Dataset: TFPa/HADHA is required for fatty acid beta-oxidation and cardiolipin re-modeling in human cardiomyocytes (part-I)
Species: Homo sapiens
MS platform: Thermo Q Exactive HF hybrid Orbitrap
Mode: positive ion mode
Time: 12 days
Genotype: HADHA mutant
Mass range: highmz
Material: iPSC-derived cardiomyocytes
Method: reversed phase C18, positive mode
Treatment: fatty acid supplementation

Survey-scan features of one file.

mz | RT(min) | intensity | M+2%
1436.5269 | 11.67 | 7.0e4 | -
1410.3012 | 11.67 | 1.8e5 | -
1489.3498 | 11.68 | 8.7e4 | -
1536.3871 | 11.68 | 8.6e4 | -
1538.3928 | 11.69 | 5.7e4 | 16
1450.3316 | 11.74 | 1.7e5 | 63
1445.3762 | 11.74 | 6.6e4 | 62
1672.5170 | 11.77 | 9.0e4 | 94
1890.7055 | 11.77 | 5.0e4 | 89
1864.6896 | 11.77 | 4.9e4 | 82
1453.3490 | 11.77 | 4.7e4 | 16
1698.5333 | 11.77 | 4.3e4 | 100
1356.1314 | 11.78 | 5.5e4 | 43
1930.7814 | 11.78 | 4.9e4 | -
1675.5319 | 11.78 | 4.8e4 | -
1646.5014 | 11.78 | 8.0e4 | 94
1908.7155 | 11.78 | 1.5e5 | 95
1934.7312 | 11.78 | 1.0e5 | 87
1877.7470 | 11.78 | 5.3e4 | -
1903.7619 | 11.78 | 4.9e4 | 94
1960.7466 | 11.78 | 4.5e4 | 91
1511.2068 | 11.80 | 5.8e4 | -
1882.7003 | 11.80 | 1.7e5 | 88
1856.6850 | 11.80 | 1.3e5 | 87
1537.2218 | 11.80 | 9.0e4 | 66
1830.6692 | 11.80 | 7.6e4 | 91
1878.7504 | 11.80 | 6.7e4 | -
1330.1158 | 11.80 | 5.6e4 | 42
1620.4849 | 11.80 | 5.0e4 | -
1649.5185 | 11.80 | 5.0e4 | 22
1851.7333 | 11.80 | 4.4e4 | 81
1543.1720 | 11.80 | 4.1e4 | 23
1491.2380 | 11.82 | 1.1e5 | 60
1518.2568 | 11.82 | 6.5e4 | -
1466.2255 | 11.82 | 5.0e4 | 23
1496.1914 | 11.82 | 4.8e4 | -
1517.2532 | 11.83 | 6.2e4 | -
1465.2190 | 11.83 | 5.0e4 | -
1497.1966 | 11.83 | 4.5e4 | -
1217.9466 | 11.86 | 2.0e5 | -
1488.2106 | 11.86 | 1.8e5 | 22
1461.1920 | 11.86 | 1.0e5 | 52
1466.1416 | 11.86 | 4.4e4 | -
1219.9532 | 11.86 | 8.3e4 | -
1492.1569 | 11.86 | 7.1e4 | -
1212.9919 | 11.86 | 2.5e5 | 44
1218.9502 | 11.86 | 1.9e5 | -
1487.2075 | 11.86 | 1.7e5 | -
1493.1617 | 11.86 | 8.4e4 | -
1513.2232 | 11.88 | 1.4e5 | 62
1518.1725 | 11.88 | 6.1e4 | 63
1239.0071 | 11.89 | 1.2e5 | 46
1243.9613 | 11.89 | 7.4e4 | 41
1746.6476 | 11.91 | 4.7e4 | 76
1262.0893 | 11.91 | 4.4e4 | -
1606.5049 | 11.91 | 1.3e5 | 75
1464.3459 | 11.91 | 1.1e5 | -
1632.5206 | 11.91 | 7.4e4 | 69
1460.3967 | 11.91 | 6.6e4 | -
1565.2529 | 11.92 | 1.0e5 | 68
1492.3790 | 11.92 | 4.6e5 | 63
1487.4244 | 11.92 | 2.7e5 | 63
1459.3934 | 11.92 | 6.0e4 | -
1518.3948 | 11.92 | 5.2e4 | 75
1288.0238 | 11.93 | 3.8e5 | 44
1353.1415 | 11.93 | 4.6e4 | 56
1286.0039 | 11.93 | 4.1e4 | -
1283.0700 | 11.94 | 6.3e5 | 47
1466.3618 | 11.94 | 2.5e5 | 52
1461.4068 | 11.94 | 1.3e5 | 49
1479.2831 | 11.94 | 4.6e4 | 57
1440.3460 | 11.95 | 6.4e4 | 51
1539.2379 | 11.95 | 1.5e5 | -
1544.1855 | 11.96 | 5.5e4 | -
1515.2369 | 11.97 | 6.7e5 | 64
1463.2060 | 11.97 | 6.0e5 | 57
1494.1723 | 11.97 | 3.7e5 | 58
1468.1597 | 11.97 | 1.9e5 | 58
1520.1870 | 11.97 | 1.8e5 | 71
1559.3003 | 11.97 | 1.4e5 | 68
1585.3157 | 11.97 | 7.9e4 | 81
1533.2836 | 11.97 | 7.1e4 | 72
1279.0382 | 11.97 | 7.0e4 | -
1573.3164 | 11.97 | 6.4e4 | 69
1547.2992 | 11.97 | 5.1e4 | 52
1209.0740 | 11.97 | 4.5e4 | -
1415.3092 | 11.97 | 4.1e4 | -
1241.0225 | 11.99 | 5.0e5 | 46
1245.9736 | 11.99 | 2.0e5 | 48
1311.1011 | 11.99 | 1.2e5 | 52
1325.1170 | 11.99 | 4.5e4 | -
1541.2500 | 12.00 | 1.4e5 | -
1546.1990 | 12.00 | 4.7e4 | 63
1544.2681 | 12.00 | 4.4e4 | -
1567.2700 | 12.01 | 1.4e5 | 65
1264.0270 | 12.05 | 3.4e5 | 58
1308.0627 | 12.05 | 2.4e5 | 71
1337.1159 | 12.05 | 1.5e5 | -
1323.0853 | 12.05 | 1.5e5 | 36
1301.9803 | 12.05 | 8.8e4 | -
1322.0778 | 12.05 | 6.1e4 | -
1343.9632 | 12.05 | 5.4e4 | -
1224.9280 | 12.05 | 4.1e4 | -
1522.2016 | 12.06 | 1.4e5 | 67
1496.1900 | 12.06 | 1.1e5 | 55
1290.0201 | 12.06 | 9.2e4 | -
1339.1216 | 12.06 | 8.2e4 | -
1587.3300 | 12.06 | 6.8e4 | 78
1415.3061 | 12.06 | 6.6e4 | 68
1344.9662 | 12.06 | 5.8e4 | -
1201.0830 | 12.06 | 5.2e4 | 85
1303.9866 | 12.06 | 4.9e4 | -
1225.9320 | 12.06 | 4.8e4 | 33
1369.1609 | 12.06 | 4.6e4 | -
1211.0872 | 12.06 | 4.4e4 | -
1380.1672 | 12.06 | 4.2e4 | -
1517.2508 | 12.07 | 5.0e5 | 65
1491.2356 | 12.07 | 3.7e5 | 59
1543.2666 | 12.07 | 1.0e5 | 76
1561.3159 | 12.07 | 5.6e4 | 71
1547.3461 | 12.07 | 4.5e4 | 67
1223.0896 | 12.07 | 4.1e4 | -
1295.0696 | 12.09 | 9.5e4 | 57
1569.2839 | 12.09 | 5.5e4 | -
1522.4255 | 12.09 | 4.2e4 | 67
1261.1746 | 12.14 | 1.6e5 | -
1225.1062 | 12.14 | 6.0e4 | -
1251.1203 | 12.14 | 4.4e4 | -
1284.1161 | 12.15 | 7.1e4 | 54
1233.1425 | 12.15 | 4.6e4 | 51
1205.0974 | 12.15 | 4.5e4 | -
1333.2671 | 12.15 | 6.8e4 | 46
1290.2000 | 12.15 | 5.6e4 | -
1384.0598 | 12.15 | 5.0e4 | -
1268.1392 | 12.16 | 4.8e5 | 56
1326.1013 | 12.16 | 2.1e5 | 72
1246.1622 | 12.16 | 1.8e5 | 50
1349.1194 | 12.16 | 8.2e4 | 44
1291.2093 | 12.16 | 7.9e4 | 24
1347.2825 | 12.16 | 6.3e4 | 62
1315.3630 | 12.16 | 4.6e4 | -
1415.2165 | 12.16 | 4.2e4 | 71
1442.0183 | 12.16 | 4.0e4 | -
1340.0145 | 12.17 | 5.3e4 | -
1227.1206 | 12.19 | 4.9e4 | -
1253.1360 | 12.19 | 4.4e4 | -
1335.1907 | 12.20 | 5.7e4 | -
1329.2373 | 12.20 | 4.9e5 | -
1345.2291 | 12.21 | 1.6e5 | 53
1352.1765 | 12.22 | 1.4e5 | -
1332.0635 | 12.22 | 1.2e5 | -
1358.2618 | 12.22 | 7.2e4 | -
1333.0665 | 12.22 | 6.1e4 | -
1332.1015 | 12.22 | 5.0e4 | -
1394.1639 | 12.22 | 5.5e5 | 86
1314.2235 | 12.22 | 3.6e5 | 55
1402.3299 | 12.22 | 1.8e5 | 16
1452.1205 | 12.22 | 1.3e5 | -
1359.2708 | 12.22 | 1.2e5 | 37
1510.0770 | 12.22 | 9.6e4 | -
1570.0377 | 12.22 | 7.5e4 | 71
1262.1773 | 12.22 | 7.0e4 | -
1332.4957 | 12.22 | 6.2e4 | -
1479.1423 | 12.22 | 5.7e4 | 86
1537.9170 | 12.22 | 5.4e4 | -
1568.0354 | 12.22 | 4.6e4 | -
1341.0149 | 12.22 | 4.5e4 | -
1415.3414 | 12.23 | 1.3e5 | 60
1421.1787 | 12.23 | 1.0e5 | 48
1387.3144 | 12.23 | 7.7e4 | 61
1261.1734 | 12.23 | 5.2e4 | -
1339.0124 | 12.23 | 5.1e4 | -
1373.2897 | 12.23 | 4.6e4 | 62
1203.1159 | 12.23 | 4.4e4 | -
1309.1763 | 12.23 | 4.9e4 | 49
1503.2635 | 12.23 | 4.5e4 | -
1397.2993 | 12.26 | 3.4e5 | -
1400.4708 | 12.26 | 1.5e5 | -
1413.2941 | 12.26 | 1.1e5 | 68
1442.3625 | 12.27 | 5.0e4 | -
1462.2249 | 12.27 | 5.4e5 | 91
1382.2867 | 12.27 | 3.0e5 | 69
1470.3930 | 12.27 | 1.6e5 | 24
1520.1833 | 12.27 | 1.2e5 | -
1399.5165 | 12.27 | 1.1e5 | 62
1399.1104 | 12.27 | 1.0e5 | 48
1489.2454 | 12.27 | 9.6e4 | 46
1578.1446 | 12.27 | 9.5e4 | -
1426.3246 | 12.27 | 7.2e4 | -
1455.3735 | 12.27 | 6.3e4 | 75
1547.2018 | 12.27 | 4.5e4 | 108
1329.2343 | 12.28 | 1.6e5 | -
1483.4070 | 12.28 | 1.3e5 | 65
1420.2413 | 12.28 | 1.3e5 | 65
1389.1777 | 12.28 | 8.6e4 | -
1275.0904 | 12.28 | 7.2e4 | 68
1505.2669 | 12.28 | 5.1e4 | -
1347.1292 | 12.28 | 5.0e4 | -
1441.3566 | 12.28 | 4.5e4 | -
1359.2457 | 12.31 | 1.0e5 | 57
